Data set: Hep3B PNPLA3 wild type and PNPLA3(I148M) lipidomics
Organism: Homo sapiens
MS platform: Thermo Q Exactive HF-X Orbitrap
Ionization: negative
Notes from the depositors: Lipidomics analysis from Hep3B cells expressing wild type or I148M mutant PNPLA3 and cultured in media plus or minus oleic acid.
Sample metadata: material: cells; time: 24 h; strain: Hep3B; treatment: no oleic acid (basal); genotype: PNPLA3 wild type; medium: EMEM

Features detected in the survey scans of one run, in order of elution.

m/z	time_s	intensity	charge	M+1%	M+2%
776.3884	668	1.6e5	-	-	-
928.6078	668	2.9e5	1	52	-
784.5125	668	2.2e5	-	-	-
1627.0976	668	2.2e5	-	-	-
819.6776	669	2.5e5	-	-	-
782.5328	669	1.7e5	-	-	-
777.9437	669	1.2e5	-	-	-
838.5443	670	2.8e5	-	-	-
206.6455	670	1.7e5	-	-	-
761.5807	670	1.7e5	-	-	-
249.9780	670	1.2e5	-	-	-
1420.0393	671	3.4e5	1	92	51
836.5834	671	1.7e5	-	-	-
756.4799	672	3.2e5	1	68	-
826.1098	672	1.7e5	-	-	-
1446.0531	673	3.1e5	1	97	47
776.1348	673	1.9e5	-	-	-
1660.1551	674	1.5e5	-	-	-
1566.0734	674	3.5e5	1	100	62
1592.0870	674	2.7e5	-	-	-
1616.0878	674	2.1e5	-	-	-
929.5385	674	1.8e5	-	-	-
803.6098	674	1.2e5	-	-	-
1594.0972	675	2.4e5	-	-	-
856.5120	676	3.3e5	1	80	-
715.4750	677	1.7e5	-	-	-
747.6173	678	3.0e5	-	-	-
1593.0933	678	2.6e5	-	-	-
248.9603	678	1.8e5	-	-	-
325.1842	678	1.7e5	-	-	-
790.5653	678	1.6e5	-	-	-
744.3921	679	3.1e5	-	-	-
732.6960	680	3.3e5	-	-	-
1601.0617	680	3.0e5	1	80	-
311.1687	680	1.9e5	-	-	-
701.5846	680	1.8e5	-	-	-
303.2332	680	1.7e5	-	-	-
1573.1012	681	1.9e5	-	-	-
880.5985	681	2.5e5	-	-	-
200.6404	681	1.6e5	-	-	-
758.4014	682	2.9e5	-	-	-
770.7221	682	2.5e5	-	-	-
802.9795	682	2.2e5	-	-	-
809.2287	682	1.7e5	-	-	-
200.6450	682	1.6e5	-	-	-
1617.0946	683	3.2e5	-	-	-
894.2984	683	2.0e5	-	-	-
890.5679	683	2.0e5	-	-	-
764.1523	684	3.4e5	-	-	-
221.3937	684	2.8e5	-	-	-
221.6384	684	2.3e5	-	-	-
1015.5075	684	2.2e5	-	-	-
302.8313	684	2.1e5	-	-	-
221.6440	684	1.9e5	-	-	-
762.5996	684	1.4e5	-	-	-
232.9313	685	3.0e5	-	-	-
764.9014	686	3.2e5	-	-	-
744.5478	686	2.6e5	-	-	-
222.8779	686	1.5e5	-	-	-
748.5662	687	2.1e5	-	-	-
299.9191	688	1.6e5	-	-	-
1535.1069	688	1.5e5	-	-	-
1592.0853	688	1.2e5	-	-	-
1587.1403	689	3.0e5	-	-	-
1299.7777	690	1.6e5	-	-	-
858.5268	691	1.9e5	1	59	-
1480.0399	692	1.5e5	1	76	-
799.5337	692	8.5e4	-	-	-
207.1445	692	6.8e4	-	-	-
832.5881	693	1.4e5	-	-	-
1500.0901	693	1.3e5	-	-	-
1472.0690	694	2.8e5	1	76	39
845.5353	694	1.2e5	-	-	-
938.5363	694	1.1e5	-	-	-
817.5629	694	5.6e4	-	-	-
844.4668	695	1.1e5	-	-	-
236.1054	695	1.1e5	-	-	-
708.9761	695	1.0e5	-	-	-
850.4842	695	8.7e4	-	-	-
720.1084	695	7.0e4	-	-	-
702.5892	695	6.5e4	-	-	-
829.0128	695	6.9e4	-	-	-
1456.0363	696	1.3e5	1	71	-
297.1625	696	7.3e4	-	-	-
294.1796	696	7.2e4	-	-	-
770.5707	696	6.1e4	-	-	-
860.5857	697	1.1e5	-	-	-
440.4202	697	5.4e4	-	-	-
481.3326	698	1.5e5	-	-	-
746.4318	698	1.1e5	-	-	-
876.4993	698	1.1e5	-	-	-
734.6880	698	1.1e5	-	-	-
900.4991	698	1.0e5	-	-	-
817.2949	698	9.2e4	-	-	-
803.8478	698	8.5e4	-	-	-
895.4886	698	7.9e4	-	-	-
1543.0787	698	6.0e4	-	-	-
890.5931	699	2.6e5	-	-	-
870.4819	699	1.5e5	1	56	-
1594.1023	699	1.3e5	1	72	-
411.3846	699	1.1e5	-	-	-
740.8888	699	1.0e5	-	-	-
485.0001	699	1.0e5	-	-	-
455.4110	699	1.0e5	-	-	-
474.2862	699	6.9e4	-	-	-
835.5765	699	6.7e4	-	-	-
468.4504	699	6.4e4	-	-	-
202.6327	699	6.3e4	-	-	-
1552.0584	700	2.2e5	1	85	49
878.5171	700	2.1e5	1	50	-
747.6164	700	2.0e5	-	-	-
1482.0532	700	1.5e5	1	87	-
1568.0876	700	1.4e5	1	97	-
877.5822	700	7.8e4	-	-	-
226.9784	700	6.9e4	-	-	-
795.6349	700	5.5e4	-	-	-
735.5823	701	1.6e5	1	55	-
723.4991	701	9.1e4	-	-	-
740.9055	701	9.0e4	-	-	-
1531.0787	701	6.0e4	-	-	-
481.4629	702	1.3e5	-	-	-
740.1437	702	9.4e4	-	-	-
1596.1142	702	7.7e4	-	-	-
814.5012	702	7.6e4	-	-	-
834.5722	702	7.1e4	-	-	-
1578.0708	702	6.2e4	-	-	-
250.1449	702	5.5e4	-	-	-
705.5275	703	1.5e5	-	-	-
1493.1264	703	9.1e4	-	-	-
815.5059	703	6.6e4	-	-	-
1563.1336	703	1.3e5	1	64	-
787.5717	704	7.0e4	-	-	-
280.9834	704	5.6e4	-	-	-
704.5241	705	2.6e5	-	-	-
1555.1650	705	1.5e5	1	85	-
927.5637	705	1.3e5	1	76	-
734.5353	705	1.0e5	-	-	-
798.0271	706	1.2e5	-	-	-
495.4787	706	7.8e4	-	-	-
933.5796	707	1.6e5	-	-	-
1529.1453	707	1.0e5	-	-	-
791.0817	707	1.0e5	-	-	-
1550.2135	708	2.2e5	1	74	-
1517.1471	708	9.2e4	1	106	-
799.6571	708	6.7e4	-	-	-
216.8794	708	5.8e4	-	-	-
1613.1550	709	1.2e5	-	-	-
302.8283	709	7.8e4	-	-	-
946.5805	709	7.8e4	-	-	-
1581.1824	709	2.8e5	1	92	41
904.6085	709	2.0e5	-	-	-
214.1347	709	1.4e5	-	-	-
795.5915	709	1.2e5	-	-	-
804.2099	709	1.1e5	-	-	-
958.5347	709	1.0e5	-	-	-
797.2028	709	8.4e4	-	-	-
207.1445	709	7.0e4	-	-	-
1611.1432	709	6.6e4	-	-	-
1543.1668	710	2.8e5	1	83	40
769.5609	710	2.3e5	-	-	-
797.5204	710	1.5e5	-	-	-
220.8774	710	7.7e4	-	-	-
828.1305	710	7.3e4	-	-	-
1606.1849	710	5.9e4	1	129	-
1612.1502	711	1.4e5	-	-	-
904.5371	711	6.1e4	-	-	-
1574.1326	712	2.6e5	1	89	44
905.6122	712	1.3e5	-	-	-
676.4928	712	1.2e5	-	-	-
821.6683	712	8.1e4	-	-	-
784.1216	712	7.7e4	-	-	-
1637.1558	712	7.1e4	1	100	98
829.0182	712	7.0e4	-	-	-
863.6004	712	6.6e4	-	-	-
1525.1081	712	5.7e4	-	-	-
920.5648	713	1.9e5	1	59	-
650.4982	713	1.9e5	-	-	-
920.5175	713	1.2e5	-	-	-
790.1547	713	9.8e4	-	-	-
770.5675	713	7.9e4	-	-	-
1598.1349	713	7.8e4	1	92	-
828.1497	713	7.8e4	3	194	-
207.1491	713	5.6e4	-	-	-
899.5663	714	2.9e5	1	59	-
1601.1524	714	1.2e5	-	-	-
926.5360	714	1.2e5	-	-	-
790.9748	714	8.2e4	-	-	-
731.5429	715	2.8e5	1	24	-
1536.1108	715	1.5e5	-	-	-
862.5972	715	1.2e5	-	-	-
964.5512	715	8.6e4	-	-	-
527.4675	715	7.3e4	-	-	-
280.9831	715	7.3e4	-	-	-
780.5366	715	6.7e4	-	-	-
1636.1493	715	6.6e4	-	-	-
708.5460	715	2.3e5	-	-	-
455.4107	715	6.9e4	-	-	-
921.5219	715	6.2e4	-	-	-
1101.2718	716	1.6e5	1	57	-
810.5666	716	1.4e5	1	68	-
1099.2722	717	1.4e5	1	103	-
1600.1483	717	1.3e5	-	-	-
790.6289	717	1.2e5	-	-	-
223.0282	717	8.5e4	-	-	-
1551.1186	717	8.0e4	-	-	-
760.5503	717	7.5e4	-	-	-
219.8785	717	5.0e4	-	-	-
924.5845	717	4.7e4	-	-	-
426.4034	717	4.3e4	-	-	-
1510.0850	718	1.3e5	1	102	-
1486.0848	718	1.0e5	1	121	-
744.5981	718	6.8e4	-	-	-
884.5653	719	2.4e5	-	-	-
1537.1139	719	1.5e5	1	59	-
757.5596	719	9.4e4	-	-	-
1518.1343	719	8.5e4	-	-	-
870.4819	719	8.2e4	-	-	-
702.5844	719	8.0e4	-	-	-
681.6153	719	4.9e4	-	-	-
937.5821	720	2.0e5	1	77	-
1550.1124	720	1.3e5	-	-	-
878.5137	720	1.0e5	-	-	-
770.7217	720	9.0e4	-	-	-
819.5877	721	2.7e5	-	-	-
770.4966	721	1.3e5	1	48	-
1530.0542	721	1.1e5	1	108	102
795.5766	721	1.1e5	-	-	-
764.9250	721	8.9e4	-	-	-
329.2333	721	5.5e4	-	-	-
955.5538	722	2.9e5	1	55	-
894.4827	722	1.6e5	1	51	-
1506.0540	722	8.5e4	1	82	-
798.5276	722	1.3e5	-	-	-
900.4994	722	1.2e5	-	-	-
736.5845	722	8.3e4	-	-	-
764.8953	722	8.3e4	-	-	-
206.9723	722	7.8e4	-	-	-
758.4008	722	7.7e4	-	-	-
715.6129	722	7.5e4	-	-	-
302.8312	722	6.5e4	-	-	-
1494.0544	722	6.5e4	-	-	-
772.7638	722	4.7e4	-	-	-
249.9781	723	1.8e5	-	-	-
483.4422	723	1.3e5	-	-	-
672.4983	723	1.0e5	-	-	-
743.5952	723	1.0e5	-	-	-
482.3358	723	8.1e4	-	-	-
766.1523	723	6.2e4	-	-	-
841.6249	723	6.1e4	-	-	-
212.9105	723	4.6e4	-	-	-
797.5178	724	1.4e5	-	-	-
1496.0656	724	9.1e4	-	-	-
836.5834	725	2.2e5	-	-	-
221.1545	725	6.3e4	-	-	-
698.5146	726	7.7e4	-	-	-
958.5357	726	7.6e4	-	-	-
202.9285	726	6.6e4	-	-	-
908.5647	726	6.6e4	-	-	-
815.6482	726	4.9e4	-	-	-
796.5123	727	2.4e5	-	-	-
914.5830	727	2.3e5	1	46	-
762.6007	727	1.4e5	-	-	-
509.4940	727	6.3e4	-	-	-
837.5869	728	1.2e5	-	-	-
782.4960	728	7.8e4	-	-	-
858.4836	728	5.4e4	-	-	-
825.6349	729	2.5e5	-	-	-
736.5509	729	1.4e5	-	-	-
742.6325	729	7.4e4	-	-	-
1524.1008	729	5.8e4	-	-	-
566.5154	729	5.6e4	-	-	-
939.5986	729	5.4e4	-	-	-
482.4663	729	5.0e4	-	-	-
861.5946	729	4.7e4	-	-	-
467.4470	729	1.4e5	-	-	-
236.9298	729	6.9e4	-	-	-
748.6153	729	6.5e4	-	-	-
462.3225	729	6.0e4	-	-	-
426.4038	729	5.2e4	-	-	-
227.0923	729	4.6e4	-	-	-
757.6470	730	3.1e5	1	55	-
882.4831	730	1.3e5	-	-	-
582.2480	730	1.2e5	1	40	-
1275.7952	730	1.2e5	1	84	-
578.4343	730	9.9e4	-	-	-
586.6296	730	9.5e4	-	-	-
892.6078	730	8.1e4	-	-	-
297.1623	730	6.6e4	-	-	-
621.5221	730	6.5e4	-	-	-
752.1402	730	5.3e4	-	-	-
220.8772	730	4.8e4	-	-	-
696.4887	731	3.2e5	1	63	-
846.5279	731	1.7e5	1	56	-
860.5919	731	9.1e4	-	-	-
1290.0367	731	8.9e4	-	-	-
608.5077	731	8.2e4	-	-	-
651.4686	731	6.9e4	-	-	-
297.1532	731	6.3e4	-	-	-
740.5639	731	6.2e4	-	-	-
839.6186	731	5.4e4	1	81	-
564.4980	731	4.6e4	-	-	-
650.7945	731	3.8e4	-	-	-
735.5208	732	1.4e5	-	-	-
888.4990	732	1.3e5	1	49	-
339.2000	732	7.9e4	-	-	-
233.9303	732	7.8e4	-	-	-
440.4192	732	6.8e4	-	-	-
215.1286	732	5.2e4	-	-	-
650.1897	732	4.7e4	-	-	-
788.5890	733	1.2e5	-	-	-
934.6476	733	8.2e4	-	-	-
800.5465	734	2.2e5	-	-	-
570.5109	734	1.1e5	-	-	-
805.6664	734	1.0e5	-	-	-
719.5863	734	6.0e4	-	-	-
474.2861	734	4.3e4	-	-	-
761.5342	735	3.4e5	1	45	13
859.5899	735	1.2e5	-	-	-
735.5821	735	1.2e5	-	-	-
795.6356	735	1.0e5	-	-	-
763.6038	735	9.8e4	-	-	-
1122.7162	735	9.0e4	1	78	-
737.6783	735	8.8e4	1	57	-
638.4980	735	6.5e4	-	-	-
964.4870	735	5.5e4	1	63	-
736.5205	735	5.3e4	-	-	-
233.1545	735	5.3e4	-	-	-
871.5517	735	5.3e4	-	-	-
212.9105	735	4.6e4	-	-	-
513.4519	735	4.0e4	-	-	-
777.6352	735	1.8e5	-	-	-
970.5021	735	5.9e4	-	-	-
211.0973	735	5.0e4	-	-	-
920.5655	735	4.1e4	-	-	-
232.9313	735	4.0e4	-	-	-
299.9191	736	1.4e5	-	-	-
880.5325	736	1.3e5	1	62	-
930.6240	736	9.5e4	1	67	-
207.0884	736	6.6e4	-	-	-
407.1691	736	6.0e4	-	-	-
967.5554	736	4.6e4	-	-	-
902.5159	737	1.6e5	1	56	-
244.9854	737	1.5e5	-	-	-
896.4997	737	1.0e5	1	56	-
812.9699	737	4.0e4	-	-	-
721.5865	737	3.8e4	-	-	-
629.4437	737	3.6e4	-	-	-
439.4159	738	1.7e5	-	-	-
795.5895	738	4.4e4	-	-	-
239.0923	738	4.3e4	-	-	-
920.5050	738	3.9e4	-	-	-
314.1124	738	3.5e4	-	-	-
242.9434	739	1.8e5	-	-	-
826.6347	739	1.2e5	-	-	-
329.0327	739	8.4e4	-	-	-
271.0161	739	6.3e4	-	-	-
769.5739	740	9.2e4	-	-	-
300.0966	740	7.7e4	-	-	-
926.5204	740	4.5e4	-	-	-
903.6075	741	9.4e4	-	-	-
242.1761	741	4.4e4	-	-	-
468.4504	741	4.2e4	-	-	-
212.9789	742	3.4e5	-	-	-
226.9782	742	1.5e5	-	-	-
688.4999	742	1.3e5	1	30	-
910.5800	742	7.5e4	-	-	-
310.9311	742	5.8e4	-	-	-
511.4734	742	5.0e4	-	-	-
765.5547	742	4.8e4	-	-	-
812.5816	743	3.0e5	-	-	-
228.9055	743	6.8e4	-	-	-
952.5512	743	5.0e4	-	-	-
799.5511	743	1.3e5	-	-	-
241.9961	743	1.1e5	-	-	-
1249.7799	743	6.7e4	-	-	-
1064.6572	743	6.2e4	1	68	-
690.5085	743	5.5e4	1	46	-
230.9859	743	3.8e4	-	-	-
760.5516	743	3.5e4	-	-	-
794.6330	744	3.4e5	-	-	-
687.4974	744	2.8e5	-	-	-
922.5796	744	2.6e5	1	50	-
453.4316	744	1.6e5	-	-	-
425.4004	744	1.6e5	-	-	-
713.5134	744	9.6e4	-	-	-
990.5669	744	6.1e4	-	-	-
822.5273	744	4.6e4	-	-	-
1596.1196	744	3.7e4	-	-	-
897.5674	745	2.3e5	1	30	-
762.5672	745	1.5e5	1	68	-
911.5762	745	1.0e5	-	-	-
964.5520	745	1.0e5	1	46	-
972.5953	745	9.3e4	-	-	-
486.9966	745	5.1e4	-	-	-
912.5327	745	4.2e4	-	-	-
724.5299	746	1.0e5	-	-	-
946.5812	747	3.5e5	1	56	-
914.5360	748	1.9e5	1	65	-
1509.1592	749	2.4e5	1	91	-
1501.1064	749	1.5e5	-	-	-
